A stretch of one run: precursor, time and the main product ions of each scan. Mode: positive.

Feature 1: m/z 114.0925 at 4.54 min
strong (>30%): 114.0912
medium (5-30%): 114.0622 114.1175 114.1388
weak (<5%): 113.0246

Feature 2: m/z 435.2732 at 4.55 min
strong (>30%): 435.2720
medium (5-30%): 121.1080 143.1086 149.1361 161.1039 167.1074 199.0918 215.0469 215.1501 227.1234 229.1474 242.1189 245.1390 250.1437 269.1124 309.2106 399.2415 433.2625

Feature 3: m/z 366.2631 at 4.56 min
strong (>30%): 348.2524 366.2680
medium (5-30%): 93.0729 101.0627 103.0554 123.0509 133.1030 147.1147 158.0815 196.1356 205.1277 249.2010 258.1611 267.1266 346.1908 349.2306 349.2577 351.1663

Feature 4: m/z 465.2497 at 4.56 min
strong (>30%): 105.0737 131.0888 153.0724 155.1218 157.0874 179.1502 183.1331 193.0861 193.1272 205.0934 251.1524 267.1591 278.1382 295.2421 309.2036 338.1749 429.1838 465.2488

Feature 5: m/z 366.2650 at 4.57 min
strong (>30%): 366.2634
medium (5-30%): 99.0884 109.1024 110.0635 144.1038 146.0867 157.0650 165.0674 181.1523 184.0775 201.1286 267.1591 276.2119 281.1922 308.2134 346.1760 347.2609 348.2524

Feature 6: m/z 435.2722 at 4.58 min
strong (>30%): 231.1270 433.2615 435.2742
medium (5-30%): 189.1186 193.0907 207.1422 227.0591 227.1275 239.0916 245.1398 308.1960 335.1754 355.2234 365.2509 399.2390 417.2781 419.2873 424.2391

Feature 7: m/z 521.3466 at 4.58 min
strong (>30%): 519.2905 519.3386 521.3470
medium (5-30%): 135.1163 142.0979 171.1309 175.1084 211.1148 225.0948 238.1902 259.1508 263.0832 267.1526 396.2659 464.3458 469.3457 487.2672 519.3273

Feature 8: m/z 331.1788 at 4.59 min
strong (>30%): 113.0624 137.0608 149.0583
medium (5-30%): 114.0369 114.0658 123.0708 141.0553 169.0868 177.0904 201.1681 205.1220 233.1946 242.0941 248.1238 288.2453 311.1736 312.1592 313.2122

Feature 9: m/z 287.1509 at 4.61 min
strong (>30%): 240.2333 241.2290 285.2889
medium (5-30%): 81.0698 113.0612 114.0940 165.0553 183.1827 211.1806 223.0253 242.2494 249.1813 253.0946 253.1770 253.2214 269.2031 285.1792 285.2418

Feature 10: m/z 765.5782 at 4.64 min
strong (>30%): 240.2322 343.2934 365.2760
medium (5-30%): 184.0793 225.1475 229.0759 240.1943 241.2363 242.2380 257.1210 285.3032 332.2593 342.2505 344.2986 366.2803 367.3262 763.4451 765.5733

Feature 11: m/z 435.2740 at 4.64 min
strong (>30%): 435.2716
medium (5-30%): 93.0725 99.0463 111.0806 113.0591 125.0977 193.1258 196.0760 204.0500 227.1253 230.1458 398.1929 400.2381 415.2063 415.2669 417.2577 433.2095 433.2593

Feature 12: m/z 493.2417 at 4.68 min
strong (>30%): 305.1321 493.2424
medium (5-30%): 103.0560 111.0855 127.0702 133.1027 134.1454 137.0580 163.1114 179.1230 209.1482 217.2020 229.1336 249.1077 283.0209 306.1357 477.2862 491.3000

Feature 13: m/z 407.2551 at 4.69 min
strong (>30%): 407.2503
medium (5-30%): 95.0873 101.1024 103.0480 133.1026 139.0498 149.0943 155.1089 163.1089 167.1033 221.1615 227.1333 228.0978 263.2051 266.1696 336.1845 351.2411 391.2538

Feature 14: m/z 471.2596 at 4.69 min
strong (>30%): 105.0754 132.0844 163.1099 189.1128 227.1277 245.1374 261.1067 265.1634 283.1501 435.2730 453.2484 469.3247
medium (5-30%): 93.0698 135.1131 155.0543 206.0950 216.1262 291.1322

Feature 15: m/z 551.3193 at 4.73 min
strong (>30%): 335.1940 349.1982 350.2111 549.2897 551.3211
medium (5-30%): 123.0485 147.0807 157.1042 161.0657 162.0504 175.1187 209.1543 213.0750 251.1977 295.1972 317.0970 533.3022 549.3543

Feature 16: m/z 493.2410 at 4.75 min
strong (>30%): 493.2430
medium (5-30%): 94.0707 132.0687 203.1500 209.1545 214.1346 227.1274 249.1116 255.1079 275.1862 287.1574 291.1601 317.1717 323.1581 334.1037 351.2220 460.3246 491.2834

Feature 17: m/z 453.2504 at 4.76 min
strong (>30%): 91.0511 93.0690 97.0649 98.1055 123.0398 137.0933 163.1130 179.1101 228.2217 229.1119 230.7891 231.2128 243.1125 269.1438 281.0584 330.2093 435.3236 451.2686

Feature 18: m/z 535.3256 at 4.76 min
strong (>30%): 104.1082 184.0735 185.0812 227.1319 249.1468 289.1452 335.2403 363.2210 461.2651 518.3297 533.2712 533.3112 535.3240
medium (5-30%): 175.1583 190.0476 265.1381 357.1850 391.7434

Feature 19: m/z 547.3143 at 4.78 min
strong (>30%): 183.1057 189.1125 213.1138 227.1276 245.1406 359.2035 369.2232 373.2263 383.2029 387.2383 401.2123 415.2327 511.2932 512.2928 529.2996 530.3098 531.3381 545.3383

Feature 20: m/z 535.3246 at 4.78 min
strong (>30%): 184.0731 518.3297 533.3101 535.3242
medium (5-30%): 104.1081 143.1059 145.1020 155.0941 165.0876 191.1415 213.0952 249.1878 279.1182 375.1778 419.2526 515.3289 519.3302 533.3743

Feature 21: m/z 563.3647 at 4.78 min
strong (>30%): 96.0920 172.0879 217.1493 225.0375 227.1306 239.1373 249.1070 251.1262 309.1320 323.1840 405.2576 421.2520 447.2734 487.2617 529.3106 547.3209 548.3206 561.3339

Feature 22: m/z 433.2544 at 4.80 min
strong (>30%): 433.2560
medium (5-30%): 79.0511 81.0736 98.9396 140.0493 215.0768 227.1316 228.1132 245.1929 259.0607 280.1642 282.0072 307.1511 334.6570 348.0826 413.2932 415.2379 418.2769

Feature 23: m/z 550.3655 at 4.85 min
strong (>30%): 128.0643 165.0930 181.1221 195.1543 227.1242 237.1608 239.1677 276.1414 287.1936 314.1950 335.2267 385.2460 432.3026 495.2146 533.3237 547.3301 547.3646 548.3120

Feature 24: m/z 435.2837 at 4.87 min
strong (>30%): 93.0438 95.0853 137.1350 165.0911 175.0973 184.1121 200.0984 229.1306 263.1244 267.1355 307.1400 311.2230 388.2109 401.2713 415.2171 433.1549 433.2531 433.2907

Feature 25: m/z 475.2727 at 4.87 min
strong (>30%): 93.0726 107.0525 123.1212 155.0990 159.1235 189.1121 193.1261 211.9947 225.1432 235.2084 261.1083 275.1248 314.1705 334.2121 361.1948 447.2829 455.2541 473.2453

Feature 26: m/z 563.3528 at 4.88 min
strong (>30%): 267.0792 561.2673 561.3315 563.3512
medium (5-30%): 149.0992 174.0921 187.1287 209.1223 273.1317 277.1576 279.1379 296.1658 375.2161 403.2304 529.4088 531.3177 545.3361 555.7879

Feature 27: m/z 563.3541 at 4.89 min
strong (>30%): 561.3248 561.3519 563.3518
medium (5-30%): 84.0920 187.0394 191.0802 201.0886 233.1545 247.0996 279.1628 296.1523 336.6560 369.1385 397.2248 409.2632 545.3423 546.3098 561.2724

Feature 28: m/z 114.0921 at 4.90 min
strong (>30%): 114.0902 114.1196
medium (5-30%): 113.9622

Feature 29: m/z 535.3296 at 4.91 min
strong (>30%): 95.0756 137.0976 165.0655 184.0738 209.0761 249.1431 293.1711 293.2154 294.0993 319.1850 400.2307 517.3209 518.3395 519.3412 532.3380 533.2153 533.3029
medium (5-30%): 239.1339

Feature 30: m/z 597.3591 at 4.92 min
strong (>30%): 595.3455 597.3569
medium (5-30%): 97.0666 121.0660 135.1158 225.1507 227.1303 239.1154 244.1177 263.1469 285.0480 337.1930 412.2074 453.1835 458.2576 475.2646 578.3485 580.4068

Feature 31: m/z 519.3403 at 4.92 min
strong (>30%): 90.0542 125.0944 183.1001 217.1449 221.1940 267.1589 275.2039 285.2077 302.1590 303.1429 359.2455 360.2526 375.1002 378.2347 395.4839 483.3161 501.3376 517.3038

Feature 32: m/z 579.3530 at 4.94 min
strong (>30%): 189.1113 213.1159 227.1291 245.1406 249.1283 265.1898 363.2169 369.2322 373.2283 387.2375 397.2224 401.2186 543.3132 544.3144 561.3284 562.3401 577.3319 579.3491

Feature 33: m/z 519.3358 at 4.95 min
strong (>30%): 107.0845 113.0860 183.1326 212.1227 231.1219 257.1507 285.2066 299.1862 332.2008 350.1776 359.2484 453.1911 457.1722 485.3235 516.2440 516.3608 517.2313 517.3083

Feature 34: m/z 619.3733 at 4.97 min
strong (>30%): 93.0844 125.0977 169.1229 171.1125 177.1857 189.1146 217.0998 227.1276 245.1398 287.1473 413.2478 431.2674 432.2694 441.2472 601.3548 603.3716 617.3446 619.3815

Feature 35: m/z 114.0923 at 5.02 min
strong (>30%): 114.0913
medium (5-30%): 97.0665

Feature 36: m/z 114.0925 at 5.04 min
strong (>30%): 114.0913
medium (5-30%): 114.0556

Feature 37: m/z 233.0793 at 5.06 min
strong (>30%): 233.0753
medium (5-30%): 101.0583 109.0999 123.0726 133.0956 173.0976 197.1262 205.1983 216.1583 217.1989

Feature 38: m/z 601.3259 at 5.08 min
strong (>30%): 125.0969 153.0942 189.1111 221.0847 227.1271 395.2253 397.2299 413.2191 414.2231 583.3135 584.3144
medium (5-30%): 119.0890 149.0969 201.0660 228.1314 252.1453 397.2645 545.3394

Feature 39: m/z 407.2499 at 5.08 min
strong (>30%): 343.1767 407.2515
medium (5-30%): 97.0333 113.0584 123.0771 185.0836 185.1188 188.0840 190.0857 193.0958 225.0464 229.1278 277.1719 288.0655 299.2620 328.6617 389.2418 405.2234

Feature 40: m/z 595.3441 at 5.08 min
strong (>30%): 243.1513 351.2163 593.3289 595.3463
medium (5-30%): 157.0945 197.1181 223.0820 229.1609 233.1941 263.0891 293.2013 351.1911 353.2390 380.2712 408.2429 436.6535 577.3314 592.3427

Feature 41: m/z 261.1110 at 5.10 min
strong (>30%): 261.1107
medium (5-30%): 107.0709 108.0872 143.1104 150.0611 207.0968 207.1382 213.0396 225.0222 229.1364 242.1830 246.1443 255.0975

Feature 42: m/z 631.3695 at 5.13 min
strong (>30%): 227.1277 245.1378 261.0434 369.2241 443.2642 613.3561 629.2709
medium (5-30%): 171.1034 212.0896 213.1079 444.2005 471.2594 471.3016 472.2560 615.3293 629.2398 629.3467 631.3735

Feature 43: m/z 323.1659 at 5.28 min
strong (>30%): 176.0856 323.1662
medium (5-30%): 85.0258 123.0439 165.0886 188.0794 219.0667 224.0823 236.1255 243.0971 245.1020 247.1578 253.2182 265.1509 267.0931 294.1233 307.2308 321.2081

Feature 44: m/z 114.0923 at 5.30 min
strong (>30%): 114.0912
medium (5-30%): 97.1058

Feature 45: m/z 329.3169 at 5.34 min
strong (>30%): 128.1209 148.9924 195.1364 268.2621 269.2693 277.2151
medium (5-30%): 109.0980 119.0847 123.1214 191.1196 211.0999 211.2041 239.1250 249.0842 268.2298 277.1786 292.2005 311.2250

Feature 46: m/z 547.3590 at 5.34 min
strong (>30%): 213.1115 545.3428 547.3630
medium (5-30%): 97.0667 141.0858 149.0969 194.0767 199.0746 211.0912 227.1246 245.1404 255.0471 329.1638 413.2397 431.2802 511.2890 529.3527 545.6799

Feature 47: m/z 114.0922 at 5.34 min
strong (>30%): 114.0927
medium (5-30%): 114.1154

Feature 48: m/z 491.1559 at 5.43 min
strong (>30%): 149.0613 334.0973
medium (5-30%): 105.0312 159.1176 163.1114 194.0819 197.0209 227.1313 312.1545 315.1948 316.1147 335.0969 336.1033 369.1801 439.4037 473.3214 475.1057 476.1025

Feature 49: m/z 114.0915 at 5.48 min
strong (>30%): 114.0911
medium (5-30%): 114.1175 114.1728 114.3814

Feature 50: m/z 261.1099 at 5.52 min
strong (>30%): 261.1122
medium (5-30%): 123.1168 127.1128 153.0891 154.0788 177.0871 177.1295 183.1055 193.1454 203.1823 215.1552 225.1269 228.1458 231.9183 243.1572 243.2100 257.9683

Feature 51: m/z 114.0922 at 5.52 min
strong (>30%): 114.0912
medium (5-30%): 97.0685

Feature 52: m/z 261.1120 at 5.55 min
strong (>30%): 261.1106
medium (5-30%): 125.0957 158.0968 164.1150 165.0910 169.0525 175.1473 179.1709 187.0064 193.1592 203.1721 245.1299 249.0932

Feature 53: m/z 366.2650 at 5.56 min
strong (>30%): 158.0815 348.2509 366.2635
medium (5-30%): 95.0834 114.0620 115.0681 137.0626 152.0658 166.1290 175.1104 206.1203 208.1312 250.1567 252.1238 301.2181 304.2110 313.2180 349.2022

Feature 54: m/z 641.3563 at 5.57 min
strong (>30%): 189.1151 227.1258 397.2218 453.2483 623.3383
medium (5-30%): 110.1048 171.1036 181.1248 209.1174 210.1191 228.1285 398.2294 415.2333 416.2373 454.2503 455.2574 624.3400 625.3572

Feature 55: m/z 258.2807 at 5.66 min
strong (>30%): 258.2788
medium (5-30%): 97.1038 121.1032 123.1168 169.1217 181.1194 183.1405 184.0741 193.2021 203.1551 211.2008 224.2045 241.1460
weak (<5%): 225.1477 242.2110

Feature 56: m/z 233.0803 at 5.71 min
strong (>30%): 95.0853 101.0563 111.0787 137.0906 137.1303 197.0424 210.1429 215.1318 217.1579

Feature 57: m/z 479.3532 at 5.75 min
strong (>30%): 296.2950 479.3510
medium (5-30%): 209.1598 297.2971 298.3008
weak (<5%): 80.9623 83.0869 142.0951 165.1219 167.1024 189.1348 210.1575 296.2302 301.2137 311.1143 394.2574 440.2855 477.2798

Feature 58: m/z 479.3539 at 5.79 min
strong (>30%): 99.0426 101.0605 102.0599 107.0828 137.1351 155.1066 185.1324 233.2276 254.1270 296.2991 298.1504 462.3301 479.3506
medium (5-30%): 147.1314 149.0970 187.1403 189.0905 219.1053

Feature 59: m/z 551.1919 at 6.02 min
strong (>30%): 149.0593 193.0860
medium (5-30%): 105.0337 109.0936 121.0659 150.0607 163.0757 164.0791 194.0872 283.1579 341.1016 341.3376 342.1010 368.2392 399.7086 548.3272 548.3652 549.3351

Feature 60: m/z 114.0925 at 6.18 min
strong (>30%): 96.0819 114.0918

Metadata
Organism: Homo sapiens
Instrument: maXis
Preparation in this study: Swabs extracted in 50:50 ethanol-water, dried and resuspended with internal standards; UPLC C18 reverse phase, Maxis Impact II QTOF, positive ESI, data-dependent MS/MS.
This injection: method: reverse phase C18, positive ESI, Maxis Impact II; clinical group: healthy; material: skin swab, upper back; time: Week 11
Study: Lululemon clothes study
MassIVE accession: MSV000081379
